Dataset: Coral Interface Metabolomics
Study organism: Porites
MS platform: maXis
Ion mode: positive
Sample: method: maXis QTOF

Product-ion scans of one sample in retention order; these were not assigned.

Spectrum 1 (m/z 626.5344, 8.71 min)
(626.5347 1000)  (283.1873 491)  (284.1914 251)  (85.0151 224)  (144.0905 173)  (449.2335 130)  (163.1421 122)  (313.2239 119)  (81.0561 117)  (211.1063 116)

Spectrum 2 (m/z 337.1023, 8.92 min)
(134.0863 1000)  (296.1460 335)  (297.1433 241)  (267.1876 224)  (256.2586 167)  (320.1685 146)  (148.0809 138)  (140.0576 132)  (94.0530 128)  (174.1287 128)

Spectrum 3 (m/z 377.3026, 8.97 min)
(179.1356 1000)  (123.0682 406)  (321.2449 264)  (180.1378 242)  (124.0737 162)  (377.3056 153)  (151.1014 129)  (359.2968 128)  (336.2651 113)  (98.9697 101)

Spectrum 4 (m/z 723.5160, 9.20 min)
(723.5167 1000)  (423.2244 191)  (350.9190 143)  (205.9736 129)  (349.9551 124)  (343.0577 111)  (350.9525 111)  (170.0240 106)  (488.0400 103)  (242.1398 101)

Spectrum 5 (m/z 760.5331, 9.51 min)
(760.5304 1000)  (548.6110 247)  (432.7004 188)  (430.6978 159)  (546.6119 155)  (434.6837 115)  (402.7317 110)  (372.7359 101)  (599.4707 95)  (119.0703 94)

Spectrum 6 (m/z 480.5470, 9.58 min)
(480.5483 1000)  (423.2188 135)  (337.1158 95)  (123.0732 83)  (112.9909 71)  (253.0377 70)  (80.9343 62)  (322.0949 62)  (185.9704 57)  (242.2755 53)

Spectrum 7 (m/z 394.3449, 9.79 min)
(394.3429 1000)  (98.9713 442)  (268.1743 410)  (322.2485 323)  (134.0885 226)  (149.0189 188)  (199.1434 175)  (323.2563 159)  (184.9686 155)  (157.0080 146)

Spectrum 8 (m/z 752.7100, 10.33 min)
(430.6921 1000)  (432.6937 713)  (488.6566 426)  (276.2649 380)  (490.6505 363)  (374.7339 352)  (486.6583 285)  (434.6890 239)  (258.8206 224)  (431.7268 198)

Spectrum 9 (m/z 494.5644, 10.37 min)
(494.5651 1000)  (121.0044 58)  (85.0869 52)  (99.1031 49)  (351.1942 47)  (162.8127 46)  (143.0114 45)  (388.3219 44)  (242.2821 43)  (371.2503 43)

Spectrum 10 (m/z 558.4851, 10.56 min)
(558.4889 1000)  (412.7994 164)  (405.1813 162)  (138.0439 148)  (217.1073 139)  (117.0808 130)  (144.0620 128)  (197.0231 124)  (295.1523 121)  (169.0740 119)

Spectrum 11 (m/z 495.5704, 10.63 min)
(495.5692 1000)  (468.1865 315)  (147.0025 310)  (151.0138 278)  (128.9425 264)  (149.0535 264)  (353.1686 264)  (239.1458 259)  (439.2031 250)  (286.1414 241)

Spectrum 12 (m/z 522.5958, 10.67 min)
(522.5938 1000)  (233.0226 140)  (520.5753 126)  (89.0463 78)  (287.0892 70)  (520.2694 69)  (323.1408 68)  (438.1728 68)  (200.0589 64)  (338.1005 64)

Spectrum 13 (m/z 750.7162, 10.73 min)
(430.6937 1000)  (432.6908 772)  (376.7310 576)  (427.7312 507)  (428.7002 483)  (372.7372 427)  (378.7222 363)  (488.6523 329)  (434.6879 326)  (485.6884 326)

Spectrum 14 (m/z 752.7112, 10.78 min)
(430.6972 1000)  (432.6938 724)  (488.6561 563)  (256.8181 356)  (434.6861 356)  (486.6593 343)  (429.7279 322)  (374.7314 301)  (483.6976 276)  (487.6921 230)

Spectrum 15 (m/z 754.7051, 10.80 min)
(488.6523 1000)  (430.6947 732)  (432.6925 680)  (490.6505 604)  (434.6865 454)  (546.6137 332)  (428.6977 303)  (372.7342 284)  (254.8190 278)  (370.7330 274)

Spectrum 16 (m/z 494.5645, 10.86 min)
(494.5653 1000)  (351.3736 162)  (147.0095 140)  (256.8095 140)  (249.1437 125)  (309.1424 121)  (344.2629 121)  (121.0549 117)  (157.0782 117)  (381.1442 117)

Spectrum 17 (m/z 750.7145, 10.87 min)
(432.6897 1000)  (428.6962 536)  (430.6935 518)  (254.8221 427)  (374.7367 385)  (427.7373 339)  (370.7431 328)  (372.7388 321)  (434.6894 317)  (488.6536 269)

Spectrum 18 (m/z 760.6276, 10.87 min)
(490.6531 1000)  (548.6179 638)  (546.6158 485)  (550.6030 485)  (432.6937 479)  (492.6530 468)  (430.6972 344)  (428.6963 294)  (372.7367 290)  (488.6578 288)

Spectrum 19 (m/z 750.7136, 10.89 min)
(430.6930 1000)  (432.6868 431)  (374.7325 399)  (372.7344 352)  (486.6602 256)  (488.6530 230)  (376.7315 224)  (483.7047 196)  (428.6947 162)  (389.2664 154)

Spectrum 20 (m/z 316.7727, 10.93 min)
(256.1108 1000)  (107.0462 743)  (257.1196 619)  (312.2567 609)  (82.9283 590)  (199.0986 590)  (149.0604 552)  (232.7995 552)  (160.1046 533)  (281.1220 533)

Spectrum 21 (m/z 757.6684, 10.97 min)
(488.6548 1000)  (490.6531 688)  (254.8198 405)  (256.8159 323)  (436.6833 305)  (544.6124 272)  (548.6150 272)  (432.6948 264)  (434.6921 264)  (430.6948 233)

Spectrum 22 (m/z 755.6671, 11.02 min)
(488.6545 1000)  (432.6914 752)  (434.6888 750)  (430.6920 510)  (486.6529 464)  (254.8176 426)  (374.7312 374)  (256.8150 326)  (372.7349 319)  (436.6864 298)

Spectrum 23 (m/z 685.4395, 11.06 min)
(685.4345 1000)  (256.8197 177)  (80.9328 168)  (198.8580 165)  (560.4918 142)  (173.0915 127)  (385.2772 117)  (335.1767 104)  (608.4019 104)  (370.1909 103)

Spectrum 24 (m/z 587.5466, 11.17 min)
(587.5464 1000)  (584.5828 176)  (433.1857 169)  (323.1482 166)  (511.2047 164)  (256.8111 157)  (201.1036 152)  (283.2558 145)  (232.1935 143)  (289.0430 141)

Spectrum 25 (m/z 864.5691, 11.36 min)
(806.6124 1000)  (807.6117 315)  (430.6993 279)  (604.5570 196)  (428.6994 189)  (268.7749 171)  (455.7221 169)  (353.8401 162)  (808.6265 158)  (256.8135 148)

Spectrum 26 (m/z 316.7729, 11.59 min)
(198.8519 1000)  (256.1099 795)  (69.1010 750)  (164.0789 750)  (97.0577 682)  (273.1511 648)  (285.1136 614)  (124.0770 602)  (125.8906 602)  (149.0609 602)

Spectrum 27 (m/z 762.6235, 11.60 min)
(550.6077 1000)  (548.6167 947)  (490.6531 588)  (432.6969 547)  (546.6140 544)  (604.5777 490)  (488.6545 472)  (256.8180 384)  (316.7759 381)  (196.8602 365)

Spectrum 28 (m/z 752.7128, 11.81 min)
(430.6935 1000)  (432.6953 552)  (428.6990 528)  (488.6570 428)  (374.7345 389)  (485.7047 278)  (486.6532 268)  (510.9496 222)  (258.8165 217)  (483.7012 209)

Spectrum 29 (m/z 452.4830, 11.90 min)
(452.4853 1000)  (228.2280 262)  (200.1986 148)  (311.1290 141)  (102.0808 135)  (184.8863 124)  (168.0683 120)  (200.8543 116)  (213.0072 108)  (364.2273 106)

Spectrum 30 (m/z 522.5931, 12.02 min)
(522.5907 1000)  (270.3144 322)  (233.0182 289)  (227.8868 172)  (223.0838 152)  (213.0883 145)  (87.9630 141)  (232.9775 141)  (239.0856 139)  (264.0238 139)

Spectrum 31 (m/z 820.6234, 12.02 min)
(820.6218 1000)  (434.6872 211)  (372.7420 149)  (297.1277 139)  (759.5754 137)  (421.8321 133)  (215.1391 123)  (311.1429 119)  (254.8110 117)  (300.0681 111)

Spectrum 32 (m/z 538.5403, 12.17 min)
(282.2775 1000)  (299.3016 542)  (281.2901 407)  (283.2786 230)  (538.5374 157)  (231.0535 149)  (536.6187 141)  (519.5129 132)  (199.1246 116)  (206.8908 113)

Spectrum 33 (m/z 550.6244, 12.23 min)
(550.6272 1000)  (254.8228 134)  (147.0021 105)  (205.0302 99)  (127.0888 94)  (258.8082 85)  (126.0532 84)  (198.8521 84)  (286.1509 79)  (423.2237 79)

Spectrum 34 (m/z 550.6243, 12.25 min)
(550.6310 1000)  (196.8602 111)  (322.0991 110)  (174.0002 105)  (82.9285 100)  (317.1558 99)  (103.9934 95)  (258.8139 95)  (254.0437 92)  (198.8626 91)

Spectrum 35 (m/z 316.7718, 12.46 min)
(204.1091 1000)  (221.1949 987)  (212.2692 894)  (80.9328 867)  (219.1183 867)  (166.0504 840)  (231.0954 827)  (303.1183 787)  (302.1327 747)  (315.1730 733)

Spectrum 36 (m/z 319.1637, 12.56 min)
(319.1622 1000)  (213.1034 212)  (237.1078 193)  (212.0987 128)  (239.1138 118)  (222.1009 113)  (191.1192 107)  (148.1133 103)  (247.1086 103)  (210.1172 97)

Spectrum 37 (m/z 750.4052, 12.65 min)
(709.3795 1000)  (430.6934 491)  (710.3855 486)  (711.3776 484)  (712.3779 333)  (372.7375 275)  (432.6917 265)  (254.8185 242)  (425.7440 223)  (486.6543 211)

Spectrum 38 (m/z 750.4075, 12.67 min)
(709.3807 1000)  (711.3837 769)  (256.8136 657)  (710.3823 523)  (430.6924 377)  (432.6940 367)  (254.8163 284)  (428.7021 224)  (510.5485 216)  (712.3886 199)

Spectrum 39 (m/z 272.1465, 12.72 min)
(148.0783 1000)  (230.1360 394)  (121.0679 204)  (80.0319 197)  (184.0885 194)  (111.0300 157)  (107.0485 145)  (158.0537 145)  (190.1179 145)  (215.1460 143)

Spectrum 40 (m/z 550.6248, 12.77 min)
(550.6281 1000)  (183.2025 165)  (377.1228 141)  (247.1459 139)  (449.3212 139)  (273.1343 137)  (257.0915 133)  (162.9895 130)  (237.1057 130)  (281.1294 130)

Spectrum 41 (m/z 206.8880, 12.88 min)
(150.0577 1000)  (148.0788 381)  (124.0768 288)  (109.0281 161)  (137.0994 149)  (162.0931 149)  (150.1036 141)  (149.1007 137)  (147.0793 130)  (136.0757 128)
